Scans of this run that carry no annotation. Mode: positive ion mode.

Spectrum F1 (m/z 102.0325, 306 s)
strong (>30%): 79.016 97.031
medium (5-30%): 88.026 89.017

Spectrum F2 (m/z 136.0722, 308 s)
strong (>30%): 122.043 136.071

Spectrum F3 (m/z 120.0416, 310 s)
strong (>30%): 84.960 102.969

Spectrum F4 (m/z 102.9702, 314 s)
strong (>30%): 79.014 88.025 97.029

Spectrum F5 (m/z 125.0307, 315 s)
strong (>30%): 89.936

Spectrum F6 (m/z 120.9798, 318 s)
strong (>30%): 79.016 84.958 120.982
medium (5-30%): 102.967

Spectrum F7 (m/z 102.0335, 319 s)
strong (>30%): 79.015 88.021 97.032
medium (5-30%): 88.072

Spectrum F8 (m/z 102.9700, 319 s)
strong (>30%): 79.017 88.024 97.002 97.028

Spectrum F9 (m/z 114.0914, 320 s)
strong (>30%): 114.090
medium (5-30%): 87.398

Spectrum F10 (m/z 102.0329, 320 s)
strong (>30%): 79.016 88.021 97.026
medium (5-30%): 90.019

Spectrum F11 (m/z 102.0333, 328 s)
strong (>30%): 84.957 88.016 97.025 100.028
medium (5-30%): 96.994

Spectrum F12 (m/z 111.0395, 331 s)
strong (>30%): 87.005 88.018 108.020
medium (5-30%): 109.031

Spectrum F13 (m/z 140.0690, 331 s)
strong (>30%): 82.029 84.958 102.967 120.982 121.981 140.066
medium (5-30%): 115.093

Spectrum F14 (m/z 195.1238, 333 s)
strong (>30%): 83.051 107.084 135.039 167.063 168.072

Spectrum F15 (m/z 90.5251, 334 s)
strong (>30%): 79.026 88.022

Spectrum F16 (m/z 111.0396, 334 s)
strong (>30%): 74.976 79.014 87.003 88.026 90.948 96.013 109.037
medium (5-30%): 100.035 107.882

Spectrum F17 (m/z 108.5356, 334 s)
strong (>30%): 87.003 90.944 95.029 97.026
medium (5-30%): 96.006

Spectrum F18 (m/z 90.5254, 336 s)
strong (>30%): 79.019 88.024

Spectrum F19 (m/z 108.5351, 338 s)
strong (>30%): 87.002 97.512 98.511

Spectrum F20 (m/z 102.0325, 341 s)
strong (>30%): 79.018 84.958 85.024 88.025 90.923 97.030

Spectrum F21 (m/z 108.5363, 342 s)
strong (>30%): 87.003 96.006 96.102 98.017 101.061 107.018

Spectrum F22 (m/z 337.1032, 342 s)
strong (>30%): 90.974 152.098 227.170 253.941 278.899 297.097 319.997 335.176 335.216 337.108

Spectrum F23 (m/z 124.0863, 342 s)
strong (>30%): 91.030 100.027 124.083

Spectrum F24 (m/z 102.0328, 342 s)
strong (>30%): 79.021 84.957 88.023 97.028 100.035

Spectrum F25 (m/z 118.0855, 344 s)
strong (>30%): 118.084
medium (5-30%): 76.021 80.993 100.025 102.055 113.965
weak (<5%): 97.135

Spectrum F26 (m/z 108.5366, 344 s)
strong (>30%): 96.012 97.526 98.510
medium (5-30%): 89.507 90.944 99.263

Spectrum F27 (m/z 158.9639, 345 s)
strong (>30%): 90.974 90.990 106.066 113.972 118.065 124.052

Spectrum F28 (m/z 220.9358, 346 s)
strong (>30%): 83.022 87.044 90.978 132.986 134.010 140.994
medium (5-30%): 203.075

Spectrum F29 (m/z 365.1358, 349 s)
strong (>30%): 296.950 328.275 358.214 365.141
medium (5-30%): 220.933 223.072 319.215 321.246 337.926 359.250

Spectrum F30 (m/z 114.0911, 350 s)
strong (>30%): 114.090
medium (5-30%): 108.012
weak (<5%): 82.962

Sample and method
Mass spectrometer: maXis
Method: C18 positive ESI, maXis Q-TOF
Run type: blank
Dataset: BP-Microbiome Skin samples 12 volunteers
